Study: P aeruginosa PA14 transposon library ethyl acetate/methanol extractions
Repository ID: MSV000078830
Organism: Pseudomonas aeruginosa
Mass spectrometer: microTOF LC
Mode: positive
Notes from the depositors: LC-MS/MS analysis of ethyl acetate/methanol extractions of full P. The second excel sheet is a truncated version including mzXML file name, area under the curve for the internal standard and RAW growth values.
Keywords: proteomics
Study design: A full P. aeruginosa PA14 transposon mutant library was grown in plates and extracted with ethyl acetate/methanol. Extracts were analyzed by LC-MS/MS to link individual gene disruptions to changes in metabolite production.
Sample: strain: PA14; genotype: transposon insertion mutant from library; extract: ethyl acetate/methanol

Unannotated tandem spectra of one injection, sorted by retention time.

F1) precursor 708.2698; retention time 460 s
[
260.160/9
279.117/6
301.017/5
317.041/7
333.055/9
335.065/7
383.082/8
415.099/5
433.121/10
435.118/5
651.207/15
652.208/7
653.200/6
667.234/100
668.237/40
669.234/44
670.238/10
685.246/7
]

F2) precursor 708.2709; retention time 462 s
[
260.164/5
299.028/9
333.063/9
383.087/8
385.086/10
417.114/10
433.122/15
445.035/6
479.087/5
611.182/6
651.208/18
667.235/100
668.239/28
669.232/52
670.234/12
671.217/5
685.245/8
687.243/5
]

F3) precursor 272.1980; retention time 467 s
[
119.071/7
146.064/12
147.060/8
159.068/46
160.076/14
172.072/6
175.061/54
177.041/6
183.071/7
184.076/12
185.079/41
186.071/8
198.098/7
199.068/9
228.125/10
230.112/6
270.187/33
272.197/100
]

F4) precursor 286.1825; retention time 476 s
[
146.056/15
147.059/16
159.063/12
163.060/5
170.055/4
174.050/18
175.059/96
176.059/10
183.059/14
186.051/100
187.054/16
188.064/41
189.074/5
200.071/13
201.073/15
202.081/11
203.088/8
230.108/7
]

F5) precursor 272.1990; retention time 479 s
[
130.064/11
132.071/9
147.065/12
159.065/52
172.070/20
175.055/22
176.064/8
184.073/38
185.083/21
186.090/19
187.056/8
188.094/7
198.094/11
214.114/10
269.153/9
270.178/100
]

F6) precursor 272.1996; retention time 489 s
[
159.067/41
160.067/7
169.077/6
172.070/6
175.060/22
184.077/24
185.083/14
186.056/15
187.072/7
188.067/15
200.068/5
201.079/6
202.093/7
206.099/9
228.145/8
242.150/6
270.191/42
272.199/100
]

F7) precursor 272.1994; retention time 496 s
[
68.016/7
130.066/7
133.049/6
136.118/7
146.070/8
159.068/56
170.064/10
173.081/6
175.064/17
176.067/8
184.075/34
185.092/12
186.060/6
188.081/5
189.075/9
260.127/7
270.185/42
272.198/100
]

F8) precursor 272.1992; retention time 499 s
[
145.049/15
147.068/13
159.069/56
160.076/10
172.072/17
174.043/6
175.060/18
184.073/27
185.087/9
186.070/7
188.066/13
198.089/5
216.109/7
226.117/8
265.043/11
270.184/47
270.309/11
272.198/100
]

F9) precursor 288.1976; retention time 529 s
[
92.944/23
146.049/24
160.066/21
172.073/27
174.061/21
175.059/100
176.059/24
177.076/25
183.909/27
186.055/57
187.889/31
188.073/56
190.080/31
198.098/41
207.951/24
212.889/26
249.918/29
286.178/93
]

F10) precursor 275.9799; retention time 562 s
[
84.963/6
162.926/9
187.942/6
198.940/15
199.932/6
205.943/6
216.935/8
217.922/6
218.930/7
234.953/100
235.954/7
238.917/14
252.968/8
253.945/6
259.932/9
261.929/15
262.941/9
263.976/6
]
